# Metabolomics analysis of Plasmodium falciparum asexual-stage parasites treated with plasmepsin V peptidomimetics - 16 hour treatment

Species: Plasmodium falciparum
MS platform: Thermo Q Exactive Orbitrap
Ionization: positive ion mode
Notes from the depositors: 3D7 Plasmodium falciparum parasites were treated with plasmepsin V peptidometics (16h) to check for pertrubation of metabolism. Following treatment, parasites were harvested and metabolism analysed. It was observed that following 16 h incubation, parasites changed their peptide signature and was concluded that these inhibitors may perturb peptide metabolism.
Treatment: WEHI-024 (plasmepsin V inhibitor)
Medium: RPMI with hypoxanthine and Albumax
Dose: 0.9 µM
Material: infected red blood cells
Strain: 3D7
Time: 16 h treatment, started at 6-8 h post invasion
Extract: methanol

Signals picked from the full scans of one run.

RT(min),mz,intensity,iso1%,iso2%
12.74,437.972,4.8e4,-,-
12.75,393.168,1.5e5,-,-
12.75,474.103,1.2e5,-,-
12.75,162.138,1.1e5,-,-
12.75,451.082,6.1e4,-,-
12.75,215.052,6.0e4,-,-
12.75,535.064,4.5e4,-,-
12.77,385.134,3.2e5,-,-
12.77,363.155,2.7e5,20,-
12.77,123.044,1.6e5,-,-
12.77,117.054,1.2e5,-,-
12.77,340.302,1.0e5,-,-
12.77,210.097,9.0e4,-,-
12.77,248.113,8.6e4,-,-
12.77,119.049,8.0e4,-,-
12.77,222.035,6.8e4,-,-
12.77,632.155,6.4e4,-,-
12.77,407.117,6.0e4,-,-
12.77,163.075,5.7e4,-,-
12.77,498.401,4.9e4,-,-
12.77,362.144,4.8e4,-,-
12.79,248.027,3.8e5,12,-
12.79,429.101,1.4e5,-,-
12.79,332.009,1.2e5,-,-
12.79,347.974,6.5e4,-,-
12.79,88.076,6.0e4,-,-
12.79,288.019,5.3e4,-,-
12.80,282.002,9.5e4,-,-
12.80,182.054,5.5e4,-,-
12.80,217.068,4.8e4,-,-
12.82,221.040,9.2e4,-,-
12.82,147.044,8.9e4,-,-
12.82,513.083,6.7e4,-,-
12.82,212.062,6.0e4,-,-
12.84,242.019,6.3e4,-,-
12.84,225.034,5.7e4,-,-
12.84,340.042,3.8e4,-,-
12.84,428.090,3.7e4,-,-
12.85,212.128,1.3e5,-,-
12.85,222.112,7.4e4,-,-
